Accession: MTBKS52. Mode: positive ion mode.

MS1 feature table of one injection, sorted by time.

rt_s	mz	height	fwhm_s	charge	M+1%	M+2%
993	628.582	4.9e1	13	-	-	-
993	688.673	4.8e1	16	-	-	-
993	698.662	3.3e1	10	-	-	-
993	514.522	2.8e1	7	-	-	-
993	720.730	2.7e1	5	-	-	-
993	313.233	2.6e1	5	-	-	-
993	507.466	2.4e1	3	-	-	-
993	527.522	2.2e1	4	-	-	-
993	544.478	2.1e1	4	-	-	-
993	642.602	4.8e1	11	-	-	-
993	625.631	3.6e1	5	-	-	-
993	718.700	3.0e1	7	-	-	-
993	696.638	2.2e1	5	-	-	-
994	567.565	5.5e1	8	-	-	-
994	563.536	4.5e1	5	-	-	-
994	617.451	2.9e1	5	-	-	-
994	471.340	2.0e1	3	-	-	-
994	497.471	1.8e1	5	-	-	-
994	171.149	1.5e1	9	-	-	-
994	522.506	5.7e1	4	-	-	-
994	498.897	4.8e1	7	-	-	-
994	624.194	3.9e1	6	-	-	-
994	659.620	3.7e1	5	-	-	-
994	530.461	3.1e1	5	-	-	-
994	657.598	2.9e1	7	-	-	-
994	184.982	2.4e1	7	-	-	-
994	326.880	2.3e1	4	-	-	-
995	660.644	6.9e1	5	-	-	-
995	614.562	4.9e1	5	-	-	-
995	631.586	4.5e1	5	-	-	-
995	506.463	3.6e1	7	-	-	-
995	701.653	3.4e1	6	-	-	-
995	667.688	2.6e1	6	-	-	-
995	427.306	2.6e1	4	-	-	-
995	732.734	2.6e1	5	-	-	-
995	717.689	2.1e1	4	-	-	-
995	729.710	1.5e1	6	-	-	-
995	602.551	6.6e1	6	-	-	-
995	611.184	6.4e1	10	-	-	-
995	563.527	5.3e1	7	-	-	-
995	612.186	5.0e1	6	-	-	-
995	520.489	4.8e1	11	-	-	-
995	362.925	4.5e1	8	-	-	-
995	338.339	3.1e1	9	-	-	-
995	575.417	1.7e1	4	-	-	-
996	652.654	5.7e1	5	-	-	-
996	397.317	4.2e1	4	-	-	-
996	601.535	3.5e1	4	-	-	-
996	509.492	2.7e1	4	-	-	-
996	369.294	1.9e1	3	-	-	-
996	727.675	1.5e1	4	-	-	-
996	574.532	6.8e1	6	-	-	-
996	572.505	5.5e1	3	-	-	-
996	633.605	5.1e1	8	-	-	-
996	570.600	4.6e1	3	-	-	-
996	637.634	4.3e1	6	-	-	-
996	535.494	4.1e1	3	-	-	-
996	597.613	3.8e1	3	-	-	-
996	583.601	3.7e1	4	-	-	-
996	687.661	2.7e1	5	-	-	-
996	585.501	2.5e1	5	-	-	-
996	357.265	1.3e1	4	-	-	-
997	646.620	7.1e1	5	-	-	-
997	524.511	7.1e1	7	-	-	-
997	581.586	4.9e1	4	-	-	-
997	569.570	4.4e1	3	-	-	-
997	675.658	3.5e1	11	-	-	-
997	700.672	3.1e1	4	-	-	-
997	518.463	2.9e1	4	-	-	-
997	500.514	2.8e1	7	-	-	-
997	537.912	2.2e1	6	-	-	-
997	483.466	1.6e1	4	-	-	-
997	197.975	1.6e1	7	-	-	-
997	768.711	1.4e1	3	-	-	-
998	702.690	4.8e1	11	-	-	-
998	529.414	4.5e1	5	-	-	-
998	706.712	3.8e1	7	-	-	-
998	533.489	3.7e1	4	-	-	-
998	484.483	3.4e1	11	-	-	-
998	708.726	2.5e1	2	-	-	-
998	504.445	2.1e1	8	-	-	-
998	520.479	4.9e1	9	-	-	-
998	561.502	3.7e1	4	-	-	-
998	518.471	2.8e1	5	-	-	-
998	542.573	2.3e1	4	-	-	-
998	671.597	2.0e1	4	-	-	-
998	521.469	2.0e1	3	-	-	-
998	475.389	1.6e1	6	-	-	-
999	656.603	6.3e1	11	-	-	-
999	397.325	5.4e1	4	-	-	-
999	625.639	3.9e1	3	-	-	-
999	492.456	2.4e1	5	-	-	-
999	490.436	2.4e1	3	-	-	-
999	682.616	2.2e1	5	-	-	-
999	427.294	1.8e1	3	-	-	-
999	503.425	1.3e1	5	-	-	-
999	686.650	5.4e1	5	-	-	-
999	645.609	3.9e1	9	-	-	-
999	353.304	2.9e1	4	-	-	-
999	732.740	2.7e1	5	-	-	-
999	707.719	2.3e1	8	-	-	-
999	495.480	1.8e1	5	-	-	-
1000	664.669	7.1e1	12	-	-	-
1000	627.557	2.9e1	3	-	-	-
1000	480.449	2.7e1	7	-	-	-
1000	694.723	2.7e1	5	-	-	-
1000	660.637	6.4e1	10	-	-	-
1000	599.537	3.9e1	2	-	-	-
1000	673.636	3.2e1	3	-	-	-
1001	607.594	6.1e1	4	-	-	-
1001	551.529	4.9e1	5	-	-	-
1001	635.625	4.7e1	3	-	-	-
1001	279.157	3.7e1	4	-	-	-
1001	654.681	3.0e1	5	-	-	-
1001	355.274	2.7e1	5	-	-	-
1001	341.262	2.7e1	8	-	-	-
1001	464.410	1.8e1	5	-	-	-
1001	261.140	1.6e1	5	-	-	-
1001	549.517	4.2e1	20	-	-	-
1001	643.587	3.4e1	11	-	-	-
1001	784.573	2.9e1	3	-	-	-
1001	570.487	2.8e1	5	-	-	-
1001	422.332	1.8e1	6	-	-	-
1001	746.758	1.8e1	9	-	-	-
1002	588.541	5.6e1	5	-	-	-
1002	569.585	4.9e1	7	-	-	-
1002	633.618	4.8e1	7	-	-	-
1002	647.624	4.5e1	20	-	-	-
1002	527.539	2.6e1	3	-	-	-
1002	692.695	4.9e1	9	-	-	-
1002	583.592	4.6e1	2	-	-	-
1002	600.545	4.4e1	3	-	-	-
1002	575.535	3.9e1	5	-	-	-
1002	111.020	3.2e1	9	-	-	-
1002	573.520	2.7e1	6	-	-	-
1002	731.727	2.4e1	3	-	-	-
1002	513.519	1.8e1	7	-	-	-
1002	519.468	1.8e1	3	-	-	-
1002	667.569	1.4e1	3	-	-	-
1003	614.559	4.9e1	9	-	-	-
1003	611.627	3.7e1	5	-	-	-
1003	556.576	3.6e1	3	-	-	-
1003	640.582	3.3e1	4	-	-	-
1003	511.496	2.9e1	4	-	-	-
1003	714.700	2.7e1	4	-	-	-
1003	385.290	2.3e1	8	-	-	-
1003	752.732	1.3e1	4	-	-	-
1003	603.559	4.8e1	6	-	-	-
1003	647.611	4.3e1	5	-	-	-
1003	741.708	1.4e1	4	-	-	-
1004	642.587	4.4e1	3	-	-	-
1004	537.511	4.4e1	8	-	-	-
1004	525.518	3.6e1	18	-	-	-
1004	742.735	2.3e1	3	-	-	-
1004	468.450	2.3e1	7	-	-	-
1004	630.598	6.1e1	5	-	-	-
1004	609.607	5.7e1	10	-	-	-
1004	534.498	5.7e1	14	-	-	-
1004	567.575	5.3e1	4	-	-	-
1004	560.511	5.3e1	5	-	-	-
1004	362.926	5.3e1	7	-	-	-
1004	617.572	5.0e1	5	-	-	-
1004	553.546	4.9e1	14	-	-	-
1004	546.504	4.6e1	3	-	-	-
1004	539.540	4.5e1	5	-	-	-
1004	665.652	3.5e1	4	-	-	-
1004	541.545	3.4e1	5	-	-	-
1004	499.500	2.2e1	18	-	-	-
1004	499.391	1.5e1	3	-	-	-
1005	509.485	3.7e1	5	-	-	-
1005	634.875	3.1e1	8	-	-	-
1005	559.484	2.5e1	3	-	-	-
1005	625.530	2.4e1	5	-	-	-
1005	627.565	2.3e1	6	-	-	-
1005	523.501	4.2e1	3	-	-	-
1005	555.561	3.6e1	5	-	-	-
1005	691.672	3.2e1	3	-	-	-
1005	484.484	3.0e1	5	-	-	-
1005	702.863	2.9e1	11	-	-	-
1005	545.480	2.6e1	10	-	-	-
1005	514.533	2.5e1	5	-	-	-
1005	186.149	2.0e1	5	-	-	-
1005	870.786	2.0e1	5	-	-	-
1005	304.972	1.9e1	4	-	-	-
1005	742.701	1.8e1	3	-	-	-
1006	652.666	6.2e1	3	-	-	-
1006	591.565	6.1e1	12	-	-	-
1006	734.783	2.3e1	6	-	-	-
1006	715.685	2.0e1	4	-	-	-
1006	494.461	3.6e1	9	-	-	-
1006	146.982	3.5e1	7	-	-	-
1006	615.560	3.4e1	5	-	-	-
1006	480.441	2.8e1	7	-	-	-
1006	313.233	2.7e1	5	-	-	-
1006	149.023	2.4e1	9	-	-	-
1006	481.460	1.6e1	2	-	-	-
1007	567.558	6.4e1	14	-	-	-
1007	526.526	6.2e1	11	-	-	-
1007	619.590	6.2e1	4	-	-	-
1007	642.605	5.0e1	7	-	-	-
1007	512.520	4.9e1	5	-	-	-
1007	586.524	4.5e1	4	-	-	-
1007	663.653	4.4e1	6	-	-	-
1007	482.468	3.4e1	8	-	-	-
1007	399.309	3.4e1	7	-	-	-
1007	401.931	2.9e1	7	-	-	-
1007	518.456	2.5e1	7	-	-	-
1007	513.507	2.2e1	4	-	-	-
1007	462.844	1.4e1	4	-	-	-
1007	365.891	1.2e1	6	-	-	-
1007	512.511	5.2e1	6	-	-	-
1007	631.587	5.2e1	16	-	-	-
1007	645.608	4.3e1	7	-	-	-
1007	656.612	4.3e1	4	-	-	-
1007	702.680	3.6e1	5	-	-	-
1007	570.473	2.5e1	3	-	-	-
1007	147.936	2.3e1	7	-	-	-
1008	560.521	5.5e1	12	-	-	-
1008	690.685	5.2e1	18	-	-	-
1008	535.493	5.1e1	8	-	-	-
1008	601.546	3.5e1	5	-	-	-
1008	487.367	3.3e1	5	-	-	-
1008	355.286	2.3e1	4	-	-	-
1008	710.636	1.9e1	4	-	-	-
1008	149.937	1.9e1	9	-	-	-
1008	466.443	1.8e1	7	-	-	-
1008	838.836	1.5e1	5	-	-	-
1008	630.587	7.0e1	7	-	-	-
1008	672.635	5.6e1	11	-	-	-
1008	628.580	5.5e1	4	-	-	-
1008	661.646	4.4e1	3	-	-	-
1008	566.888	3.8e1	6	-	-	-
1008	685.441	2.6e1	4	-	-	-
1008	721.581	2.5e1	6	-	-	-
1008	341.265	2.1e1	5	-	-	-
1008	500.510	2.1e1	6	-	-	-
1008	464.417	1.3e1	5	-	-	-
1009	577.542	5.9e1	11	-	-	-
1009	510.497	5.6e1	4	-	-	-
1009	575.525	4.4e1	3	-	-	-
1009	763.528	1.8e1	4	-	-	-
1009	452.407	1.7e1	4	-	-	-
1009	472.480	1.5e1	4	-	-	-
1009	197.973	1.4e1	5	-	-	-
1009	616.579	7.0e1	14	1	61	-
1009	406.326	5.8e1	5	-	-	-
1009	704.708	4.4e1	3	-	-	-
1009	547.510	3.6e1	2	-	-	-
1009	718.731	3.5e1	7	-	-	-
1009	613.549	3.3e1	12	-	-	-
1009	487.359	2.9e1	4	-	-	-
1009	671.632	2.9e1	4	-	-	-
1009	730.715	2.7e1	5	-	-	-
1009	712.677	2.5e1	5	-	-	-
1009	457.337	2.4e1	6	-	-	-
1009	493.461	1.8e1	3	-	-	-
1009	758.705	1.7e1	3	-	-	-
1009	485.482	1.3e1	4	-	-	-
1010	522.496	6.8e1	3	-	-	-
1010	565.540	6.0e1	6	-	-	-
1010	603.563	5.5e1	5	-	-	-
1010	553.553	4.4e1	4	-	-	-
1010	558.493	3.7e1	5	-	-	-
1010	129.988	3.4e1	21	-	-	-
1010	555.563	3.3e1	7	-	-	-
1010	326.872	2.4e1	3	-	-	-
1010	369.294	2.1e1	5	-	-	-
1010	638.655	7.0e1	11	-	-	-
1010	652.659	6.6e1	10	-	-	-
1010	633.618	5.3e1	8	-	-	-
1010	666.677	5.0e1	5	-	-	-
1010	584.605	3.7e1	6	-	-	-
1010	720.735	2.8e1	5	-	-	-
1010	513.519	2.2e1	5	-	-	-
1010	528.442	1.4e1	4	-	-	-
1011	658.625	7.1e1	25	-	-	-
1011	525.514	4.1e1	6	-	-	-
1011	684.637	3.5e1	13	-	-	-
1011	518.464	3.0e1	13	-	-	-
1011	484.482	2.6e1	3	-	-	-
1011	760.767	2.0e1	4	-	-	-
1011	564.199	1.7e1	4	-	-	-
1011	686.448	1.5e1	4	-	-	-
1011	614.567	5.9e1	9	-	-	-
1011	586.535	3.9e1	4	-	-	-
1011	544.117	3.1e1	5	-	-	-
1011	542.563	2.9e1	5	-	-	-
1011	691.680	2.6e1	6	-	-	-
1011	545.474	2.4e1	4	-	-	-
1011	726.673	2.2e1	5	-	-	-
1011	421.340	2.2e1	2	-	-	-
1011	605.902	1.9e1	7	-	-	-
1012	508.482	6.1e1	7	-	-	-
1012	551.182	5.8e1	5	-	-	-
1012	716.695	4.1e1	4	-	-	-
1012	552.175	4.1e1	2	-	-	-
1012	498.503	3.8e1	6	-	-	-
1012	645.601	3.7e1	5	-	-	-
1012	698.655	3.3e1	10	-	-	-
1012	653.670	2.8e1	3	-	-	-
1012	519.139	2.3e1	5	-	-	-
1012	731.713	1.5e1	4	-	-	-
1012	974.825	1.2e1	8	-	-	-
1012	581.578	5.4e1	3	-	-	-
1012	692.690	5.1e1	3	-	-	-
1012	587.535	4.1e1	5	-	-	-
1012	443.329	3.6e1	4	-	-	-
1012	571.476	3.1e1	3	-	-	-
1012	495.480	1.7e1	5	-	-	-
1012	938.751	1.3e1	5	-	-	-
1013	574.536	6.8e1	11	-	-	-
1013	651.650	4.7e1	5	-	-	-
1013	665.659	4.2e1	6	-	-	-
1013	494.471	3.1e1	3	-	-	-
1013	670.628	3.1e1	8	-	-	-
1013	338.339	2.7e1	11	-	-	-
1013	543.454	2.1e1	4	-	-	-
1013	147.932	2.0e1	5	-	-	-
1013	468.441	1.9e1	3	-	-	-
1013	103.963	1.3e1	6	-	-	-
1013	522.502	6.5e1	2	-	-	-
1013	510.504	6.0e1	4	-	-	-
1013	572.507	4.3e1	7	-	-	-
1013	498.893	3.5e1	9	-	-	-
1013	521.479	3.2e1	10	-	-	-
1013	703.676	2.9e1	6	-	-	-
1013	516.448	2.9e1	4	-	-	-
1013	357.260	2.3e1	6	-	-	-
1013	570.465	2.1e1	3	-	-	-
1013	537.905	2.0e1	5	-	-	-
1014	700.654	4.4e1	4	-	-	-
1014	640.561	2.5e1	6	-	-	-
1014	359.249	2.2e1	2	-	-	-
1014	441.327	1.9e1	4	-	-	-
1014	149.932	1.9e1	11	-	-	-
1014	607.589	7.0e1	16	-	-	-
1014	678.677	5.4e1	9	-	-	-
1014	663.656	4.2e1	6	-	-	-
1014	639.650	4.1e1	8	-	-	-
1014	570.588	4.0e1	4	-	-	-
1014	643.598	3.4e1	8	-	-	-
1014	706.705	3.2e1	3	-	-	-
1014	677.665	3.1e1	4	-	-	-
1014	186.146	2.6e1	8	-	-	-
1014	744.751	2.3e1	5	-	-	-
1014	355.278	2.2e1	4	-	-	-
1014	369.288	1.6e1	5	-	-	-
1015	591.559	5.8e1	6	-	-	-
1015	704.691	4.3e1	5	-	-	-
1015	506.470	4.2e1	22	-	-	-
1015	625.644	3.5e1	11	-	-	-
1015	103.956	1.9e1	10	-	-	-
1015	454.433	1.4e1	6	-	-	-
1015	567.570	6.0e1	5	-	-	-
1015	565.557	4.9e1	6	-	-	-
1015	414.269	4.7e1	7	-	-	-
1015	583.601	4.5e1	3	-	-	-
1016	675.665	4.2e1	5	-	-	-
1016	673.642	3.6e1	10	-	-	-
1016	730.708	3.0e1	4	-	-	-
1016	455.380	2.6e1	3	-	-	-
1016	513.513	2.1e1	5	-	-	-
1016	760.745	1.8e1	5	-	-	-
1016	481.463	1.6e1	4	-	-	-
1016	485.496	1.4e1	4	-	-	-
1016	711.656	1.3e1	3	-	-	-
1016	630.596	7.1e1	6	-	-	-
1016	633.608	5.5e1	7	-	-	-
1016	597.615	4.9e1	6	-	-	-
1016	670.621	4.5e1	4	-	-	-
1016	720.722	3.8e1	7	-	-	-
1016	669.625	2.3e1	5	-	-	-
1016	729.692	2.1e1	9	-	-	-
1016	304.976	1.7e1	8	-	-	-
1016	465.399	1.2e1	4	-	-	-
1017	593.581	5.6e1	5	-	-	-
1017	575.530	5.3e1	5	-	-	-
1017	702.687	4.1e1	6	-	-	-
1017	498.497	3.9e1	4	-	-	-
1017	469.923	3.7e1	6	-	-	-
1017	533.482	3.0e1	6	-	-	-
1017	509.493	2.6e1	4	-	-	-
1017	710.695	2.3e1	4	-	-	-
1017	485.348	1.7e1	3	-	-	-
1017	449.380	1.7e1	4	-	-	-
1017	524.520	6.6e1	4	-	-	-
1017	573.505	4.1e1	7	-	-	-
1017	484.482	3.3e1	4	-	-	-
1017	714.684	3.3e1	7	-	-	-
1017	391.286	2.8e1	4	-	-	-
1017	516.456	2.5e1	6	-	-	-
1018	510.499	6.3e1	5	-	-	-
1018	619.587	6.3e1	3	-	-	-
1018	487.370	4.3e1	8	-	-	-
1018	599.513	3.8e1	4	-	-	-
1018	574.527	7.1e1	6	-	-	-
1018	586.529	6.0e1	5	-	-	-
1018	553.540	4.9e1	4	-	-	-
1018	686.663	4.8e1	5	-	-	-
1018	512.516	4.8e1	10	-	-	-
